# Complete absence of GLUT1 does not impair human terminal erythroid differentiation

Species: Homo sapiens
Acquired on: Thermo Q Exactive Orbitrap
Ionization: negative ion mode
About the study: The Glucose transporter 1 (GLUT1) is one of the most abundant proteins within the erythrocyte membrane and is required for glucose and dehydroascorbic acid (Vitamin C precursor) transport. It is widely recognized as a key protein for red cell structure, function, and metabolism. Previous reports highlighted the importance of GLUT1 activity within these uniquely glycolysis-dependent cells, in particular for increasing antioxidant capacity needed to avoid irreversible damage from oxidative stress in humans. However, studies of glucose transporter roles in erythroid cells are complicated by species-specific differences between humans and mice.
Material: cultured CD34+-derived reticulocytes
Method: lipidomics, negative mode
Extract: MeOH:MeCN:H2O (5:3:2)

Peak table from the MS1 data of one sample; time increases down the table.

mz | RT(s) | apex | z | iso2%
326.188 | 268 | 3.7e4 | - | -
312.172 | 268 | 3.1e4 | - | -
333.156 | 268 | 1.6e4 | - | -
582.981 | 268 | 1.3e4 | - | -
567.297 | 268 | 3.4e4 | - | -
343.177 | 268 | 2.4e4 | - | -
283.119 | 268 | 2.3e4 | - | -
194.853 | 268 | 2.1e4 | - | -
387.167 | 268 | 2.1e4 | - | -
411.348 | 268 | 2.0e4 | - | -
193.086 | 268 | 1.8e4 | - | -
399.239 | 268 | 1.6e4 | - | -
179.071 | 268 | 1.5e4 | - | -
289.999 | 268 | 1.4e4 | - | -
459.261 | 268 | 1.4e4 | - | -
331.177 | 269 | 2.6e4 | - | -
254.042 | 269 | 1.6e4 | - | -
183.066 | 269 | 1.3e4 | - | -
214.903 | 269 | 3.3e4 | - | -
567.007 | 269 | 2.6e4 | - | -
253.145 | 269 | 1.9e4 | - | -
355.286 | 269 | 1.7e4 | - | -
311.223 | 269 | 1.6e4 | - | -
353.200 | 269 | 1.6e4 | - | -
417.192 | 270 | 1.3e5 | - | -
455.166 | 270 | 2.9e4 | - | -
401.218 | 270 | 2.4e4 | - | -
341.270 | 270 | 1.7e4 | - | -
253.181 | 270 | 1.6e4 | - | -
691.566 | 270 | 1.5e4 | - | -
490.253 | 270 | 1.9e4 | - | -
172.097 | 270 | 1.5e4 | - | -
145.864 | 270 | 3.3e4 | - | -
158.938 | 270 | 1.8e4 | - | -
526.253 | 271 | 1.1e5 | 1 | -
243.160 | 271 | 3.5e4 | - | -
343.140 | 271 | 2.4e4 | - | -
257.140 | 271 | 4.4e4 | - | -
287.114 | 271 | 3.6e4 | - | -
289.129 | 271 | 2.7e4 | - | -
